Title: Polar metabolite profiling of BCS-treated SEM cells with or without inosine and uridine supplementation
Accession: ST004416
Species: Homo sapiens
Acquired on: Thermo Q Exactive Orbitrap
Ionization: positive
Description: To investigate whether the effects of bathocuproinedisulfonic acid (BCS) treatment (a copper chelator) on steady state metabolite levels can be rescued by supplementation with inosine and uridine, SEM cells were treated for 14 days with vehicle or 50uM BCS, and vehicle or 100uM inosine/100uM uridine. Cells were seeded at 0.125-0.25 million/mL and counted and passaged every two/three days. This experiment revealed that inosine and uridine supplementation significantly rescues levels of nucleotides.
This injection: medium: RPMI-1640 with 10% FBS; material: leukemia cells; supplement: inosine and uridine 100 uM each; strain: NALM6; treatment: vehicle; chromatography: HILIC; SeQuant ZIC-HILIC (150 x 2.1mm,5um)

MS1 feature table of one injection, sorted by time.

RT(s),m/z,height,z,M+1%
745,988.469,1.5e5,-,-
745,988.350,1.0e5,-,-
745,545.984,8.3e4,-,-
745,618.448,6.3e4,-,-
747,988.705,2.7e5,-,-
747,152.057,1.8e5,-,-
747,933.945,1.3e5,-,-
747,933.834,1.2e5,-,-
747,884.630,9.2e4,-,-
748,545.965,6.4e5,1,26
748,586.993,4.3e5,-,-
748,988.823,1.7e5,-,-
748,988.410,1.5e5,-,-
748,401.011,1.3e5,-,-
748,567.947,1.0e5,-,-
748,588.991,7.8e4,-,-
748,377.118,7.2e4,-,-
748,138.105,5.2e4,-,-
749,562.993,1.6e5,-,-
749,988.940,1.1e5,-,-
749,933.666,9.8e4,-,-
749,351.055,9.7e4,-,-
750,988.764,1.7e5,-,-
750,286.055,6.7e4,-,-
750,564.977,5.0e4,-,-
751,368.082,1.6e5,-,-
751,373.037,8.4e4,-,-
751,369.053,5.8e4,-,-
752,347.071,3.8e5,1,13
752,933.889,8.8e4,-,-
752,933.499,7.6e4,-,-
754,520.105,7.2e4,-,-
756,933.721,1.3e5,-,-
756,989.000,1.3e5,-,-
756,988.350,9.8e4,-,-
756,112.087,6.2e4,-,-
756,884.734,5.3e4,-,-
760,934.000,1.1e5,-,-
761,161.128,5.9e5,1,9
761,618.322,7.3e4,-,-
761,534.130,5.6e4,-,-
761,933.609,5.0e4,-,-
762,331.029,3.3e5,-,-
762,144.102,2.3e5,-,-
762,988.587,2.0e5,-,-
763,371.021,8.8e5,1,14
763,386.995,1.9e5,-,-
763,586.105,6.0e4,-,-
764,356.082,1.3e5,-,-
764,621.943,7.3e4,-,-
764,712.219,6.3e4,-,-
764,490.971,6.0e4,-,-
764,367.005,5.2e4,-,-
766,393.003,1.3e5,-,-
766,348.056,7.9e4,-,-
766,618.448,5.2e4,-,-
772,706.368,5.1e4,-,-
773,706.080,6.5e4,-,-
774,712.077,8.3e4,-,-
775,988.468,9.8e4,-,-
775,343.027,5.9e4,-,-
775,172.982,5.7e4,-,-
776,234.982,9.4e4,-,-
776,216.632,8.0e4,-,-
777,377.011,9.1e4,-,-
777,338.071,8.8e4,-,-
780,328.109,5.3e4,-,-
781,706.368,7.1e4,-,-
781,659.747,6.5e4,-,-
782,339.055,3.0e5,-,-
782,710.649,1.3e5,-,-
782,715.059,7.4e4,-,-
783,361.036,7.2e5,1,10
783,247.184,1.4e5,-,-
783,828.756,6.0e4,-,-
783,142.086,5.6e4,-,-
785,464.007,2.4e5,-,-
785,369.053,9.4e4,-,-
785,857.569,6.0e4,-,-
785,127.061,5.7e4,-,-
786,366.040,4.3e5,1,13
786,687.110,1.6e5,-,-
786,344.041,1.4e5,-,-
786,714.391,1.1e5,-,-
786,339.103,1.0e5,-,-
786,400.053,8.1e4,-,-
786,383.129,8.0e4,-,-
786,368.138,7.7e4,-,-
786,124.039,6.8e4,-,-
786,268.045,6.1e4,-,-
786,665.150,5.0e4,-,-
786,469.130,5.0e4,-,-
787,276.071,8.9e5,1,12
787,347.072,7.0e5,1,19
787,212.055,4.8e5,1,11
787,714.809,3.0e5,-,-
787,425.140,2.9e5,-,-
787,828.589,1.4e5,-,-
787,222.040,9.0e4,-,-
787,111.008,6.0e4,-,-
788,286.055,8.5e5,1,13
788,258.060,4.9e5,1,11
788,441.134,4.9e5,1,15
788,555.146,4.6e5,1,22
788,73.902,3.4e5,-,-
788,714.642,3.0e5,-,-
788,779.608,2.5e5,-,-
788,681.100,2.2e5,1,51
788,660.172,2.1e5,-,-
788,240.050,1.7e5,-,-
788,445.382,1.4e5,-,-
788,492.182,1.2e5,-,-
788,385.072,1.0e5,-,-
788,388.022,1.0e5,-,-
788,73.901,9.5e4,-,-
788,74.014,8.0e4,-,-
788,785.075,7.3e4,-,-
788,384.295,6.3e4,-,-
788,383.217,6.2e4,-,-
789,194.045,5.8e5,1,11
789,367.134,4.8e5,-,-
789,362.029,2.3e5,-,-
789,779.699,1.6e5,-,-
789,715.059,1.6e5,-,-
789,779.791,1.4e5,-,-
789,353.118,1.4e5,-,-
789,129.018,1.2e5,-,-
789,419.081,1.2e5,-,-
789,176.034,1.1e5,-,-
789,321.924,9.4e4,-,-
789,166.050,9.2e4,-,-
789,933.836,8.7e4,-,-
789,138.019,8.4e4,-,-
789,382.014,8.3e4,-,-
789,422.035,7.2e4,-,-
789,85.028,6.8e4,-,-
789,994.106,6.8e4,-,-
789,87.008,6.3e4,-,-
789,322.051,6.0e4,-,-
789,527.125,5.0e4,-,-
790,779.973,1.0e5,-,-
790,659.978,8.3e4,-,-
790,232.093,5.9e4,-,-
790,705.938,5.0e4,-,-
792,714.558,3.1e5,3,102
792,659.747,9.8e4,-,-
793,659.824,9.2e4,-,-
793,476.196,7.7e4,-,-
793,250.051,7.6e4,-,-
793,857.268,5.7e4,-,-
793,214.099,5.1e4,-,-
794,714.474,1.7e5,2,84
795,459.074,5.2e4,-,-
796,779.426,1.2e5,-,-
796,715.143,6.5e4,-,-
796,621.944,6.1e4,-,-
796,241.154,5.4e4,-,-
796,712.221,5.1e4,-,-
798,779.517,1.4e5,-,-
798,348.056,5.2e4,-,-
798,96.044,5.1e4,-,-
800,714.725,2.9e5,-,-
802,659.669,8.5e4,-,-
802,129.102,8.1e4,-,-
802,84.081,6.2e4,-,-
804,130.086,8.2e5,1,7
804,136.100,1.6e5,-,-
804,779.334,8.9e4,-,-
804,933.890,6.9e4,-,-
805,147.113,8.0e5,1,7
805,188.176,3.4e5,-,-
805,199.091,9.1e4,-,-
805,154.130,7.3e4,-,-
805,106.086,5.4e4,-,-
805,618.323,5.3e4,-,-
805,705.938,5.2e4,-,-
806,154.124,2.9e5,-,-
806,177.109,1.3e5,-,-
806,164.091,6.7e4,-,-
807,214.032,6.4e4,-,-
808,90.095,1.4e5,-,-
810,828.756,6.0e4,-,-
810,266.172,5.8e4,-,-
812,779.883,5.3e4,-,-
816,706.081,9.1e4,-,-
822,386.995,8.3e4,-,-
822,993.305,7.3e4,-,-
823,366.066,7.6e5,1,14
824,371.021,3.6e5,1,16
825,349.040,2.3e5,-,-
825,70.065,1.9e5,-,-
829,175.129,2.7e5,-,-
829,175.131,1.5e5,-,-
829,185.117,1.4e5,-,-
829,993.705,9.7e4,-,-
830,175.111,4.7e5,-,-
830,70.065,3.0e5,-,-
830,175.106,9.7e4,-,-
830,393.003,9.6e4,-,-
830,281.029,8.8e4,-,-
